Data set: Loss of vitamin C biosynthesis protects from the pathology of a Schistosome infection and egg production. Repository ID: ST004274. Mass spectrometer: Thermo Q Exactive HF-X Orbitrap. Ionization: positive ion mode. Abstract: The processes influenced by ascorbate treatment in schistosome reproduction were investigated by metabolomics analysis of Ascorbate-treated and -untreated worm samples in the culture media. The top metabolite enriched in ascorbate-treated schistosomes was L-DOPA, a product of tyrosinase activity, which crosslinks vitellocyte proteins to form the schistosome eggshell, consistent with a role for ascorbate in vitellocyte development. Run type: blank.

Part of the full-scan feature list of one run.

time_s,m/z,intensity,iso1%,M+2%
634,628.380,4.7e4,-,-
634,129.069,4.3e4,-,-
634,178.986,4.2e4,-,-
635,104.107,5.7e5,-,-
635,239.105,5.9e4,-,-
635,138.066,5.0e4,-,-
635,249.122,3.9e4,-,-
636,132.076,4.2e4,-,-
637,93.044,8.3e4,-,-
637,118.065,7.0e4,-,-
637,179.063,5.5e4,-,-
637,134.117,4.2e4,-,-
639,195.122,1.1e5,-,-
639,190.049,5.9e4,-,-
639,170.095,4.3e4,-,-
639,188.092,4.3e4,-,-
640,384.221,4.5e4,-,-
640,774.270,3.9e4,-,-
641,128.953,5.3e5,-,-
641,160.901,2.0e5,-,-
641,94.929,9.0e4,-,-
641,338.883,8.7e4,-,-
641,210.997,6.9e4,-,-
641,153.064,4.6e4,-,-
641,178.035,3.8e4,-,-
641,199.000,3.5e4,-,-
642,322.909,1.0e5,-,-
642,230.247,6.4e4,-,-
642,203.060,4.8e4,-,-
642,180.903,3.7e4,-,-
643,104.070,1.4e6,-,-
643,124.087,4.0e5,-,-
643,101.071,1.3e5,-,-
643,158.922,6.9e4,-,-
643,95.063,6.4e4,-,-
643,283.174,6.1e4,-,-
643,168.068,5.3e4,-,-
643,256.175,4.8e4,-,-
643,604.352,4.7e4,-,-
643,213.094,3.6e4,-,-
643,87.092,3.5e4,-,-
643,167.106,3.5e4,-,-
644,156.080,6.9e4,-,-
644,142.948,5.6e4,-,-
644,415.323,5.4e4,-,-
644,128.107,5.1e4,-,-
644,212.152,4.9e4,-,-
644,139.987,4.8e4,-,-
644,95.058,4.6e4,-,-
644,168.123,4.2e4,-,-
644,476.305,3.7e4,-,-
644,156.041,3.6e4,-,-
646,241.154,4.3e4,-,-
646,153.091,4.2e4,-,-
646,184.920,3.5e4,-,-
647,397.293,5.2e4,-,-
647,250.037,3.8e4,-,-
648,370.121,3.8e4,-,-
649,304.898,6.7e4,-,-
649,74.060,5.6e4,-,-
649,123.079,4.7e4,-,-
649,625.235,4.5e4,-,-
649,357.066,3.5e4,-,-
650,255.164,2.1e5,-,-
651,115.094,5.2e4,-,-
651,116.107,4.8e4,-,-
651,294.205,3.8e4,-,-
651,152.070,3.6e4,-,-
652,560.326,5.3e4,-,-
652,300.470,4.4e4,-,-
652,265.130,4.1e4,-,-
652,165.113,4.1e4,-,-
652,382.876,3.5e4,-,-
652,77.862,3.5e4,-,-
654,80.948,8.6e4,-,-
654,170.096,4.1e4,-,-
654,328.159,3.6e4,-,-
655,540.830,6.3e4,-,-
655,174.112,4.6e4,-,-
655,93.070,3.5e4,-,-
656,118.065,7.3e4,-,-
656,145.097,3.6e4,-,-
656,181.169,3.5e4,-,-
657,195.112,9.3e4,-,-
657,255.158,5.1e4,-,-
657,226.143,5.0e4,-,-
657,206.991,4.2e4,-,-
657,181.097,4.0e4,-,-
658,189.159,7.1e5,9,-
658,178.122,1.1e5,-,-
658,190.071,5.1e4,-,-
658,117.066,5.0e4,-,-
658,584.356,4.8e4,-,-
658,147.112,4.4e4,-,-
659,252.971,7.9e4,-,-
661,236.997,1.1e5,-,-
661,210.997,8.7e4,-,-
661,226.971,5.5e4,-,-
661,244.932,5.5e4,-,-
661,278.902,4.3e4,-,-
661,438.840,4.3e4,-,-
661,235.080,4.1e4,-,-
661,340.949,4.0e4,-,-
661,274.953,4.0e4,-,-
661,156.113,3.9e4,-,-
662,202.143,4.7e4,-,-
663,133.097,6.7e5,-,-
663,225.383,8.4e4,-,-
663,206.077,6.0e4,-,-
663,158.117,4.8e4,-,-
664,116.070,7.8e5,-,-
664,262.110,4.5e4,-,-
664,75.055,4.1e4,-,-
664,180.894,3.8e4,-,-
665,144.927,4.5e5,-,-
665,74.060,6.7e4,-,-
665,404.175,5.5e4,-,-
665,591.427,4.6e4,-,-
665,398.850,4.2e4,-,-
665,92.057,4.2e4,-,-
665,210.133,3.7e4,-,-
666,156.080,5.5e4,-,-
666,320.872,4.7e4,-,-
668,115.086,1.2e5,-,-
668,178.986,4.6e4,-,-
668,188.092,4.1e4,-,-
668,311.133,3.6e4,-,-
669,124.087,3.4e5,-,-
669,156.079,6.1e4,-,-
669,87.092,4.4e4,-,-
669,156.072,4.1e4,-,-
670,212.098,1.8e5,-,-
670,118.065,8.4e4,-,-
670,157.073,5.7e4,-,-
670,129.069,4.8e4,-,-
670,452.320,4.4e4,-,-
670,650.392,3.5e4,-,-
671,225.196,4.1e4,-,-
671,357.066,3.6e4,-,-
672,212.088,7.9e4,-,-
672,117.066,4.4e4,-,-
672,139.086,4.1e4,-,-
672,112.895,3.7e4,-,-
672,165.113,3.6e4,-,-
674,122.078,7.7e4,-,-
676,206.128,4.5e4,-,-
676,477.180,4.4e4,-,-
677,88.091,4.1e4,-,-
678,156.080,5.0e4,-,-
678,432.279,4.9e4,-,-
679,118.110,8.2e4,-,-
679,128.107,4.2e4,-,-
679,386.152,4.2e4,-,-
679,384.221,3.6e4,-,-
680,170.096,5.9e4,-,-
680,317.933,3.6e4,-,-
681,124.087,2.9e5,-,-
681,195.122,1.0e5,-,-
681,212.037,7.3e4,-,-
681,95.043,5.3e4,-,-
681,120.090,4.5e4,-,-
683,212.098,1.7e5,-,-
683,212.100,1.6e5,-,-
683,628.379,4.3e4,-,-
683,540.829,4.3e4,-,-
683,172.133,4.2e4,-,-
683,311.944,3.8e4,-,-
683,113.059,3.6e4,-,-
684,225.383,7.7e4,-,-
684,175.089,4.2e4,-,-
684,606.869,4.0e4,-,-
684,146.925,3.7e4,-,-
685,195.122,1.0e5,-,-
685,75.055,4.6e4,-,-
685,351.098,4.2e4,-,-
686,104.107,3.3e5,-,-
686,199.001,6.1e4,-,-
686,415.323,4.8e4,-,-
686,260.906,4.7e4,-,-
686,152.070,4.2e4,-,-
686,107.049,3.5e4,-,-
687,212.104,4.0e4,-,-
690,153.063,6.5e4,-,-
690,72.081,5.3e4,-,-
690,249.123,4.8e4,-,-
690,82.065,4.7e4,-,-
690,397.294,4.2e4,-,-
692,127.086,8.1e4,-,-
692,117.070,5.1e4,-,-
692,648.377,4.4e4,-,-
692,465.146,4.0e4,-,-
692,75.055,3.9e4,-,-
693,154.044,8.0e4,-,-
693,82.052,3.8e4,-,-
694,110.071,1.3e6,-,-
694,224.062,6.1e4,-,-
694,518.315,5.7e4,-,-
695,118.084,9.6e4,-,-
695,195.122,6.1e4,-,-
695,156.080,5.8e4,-,-
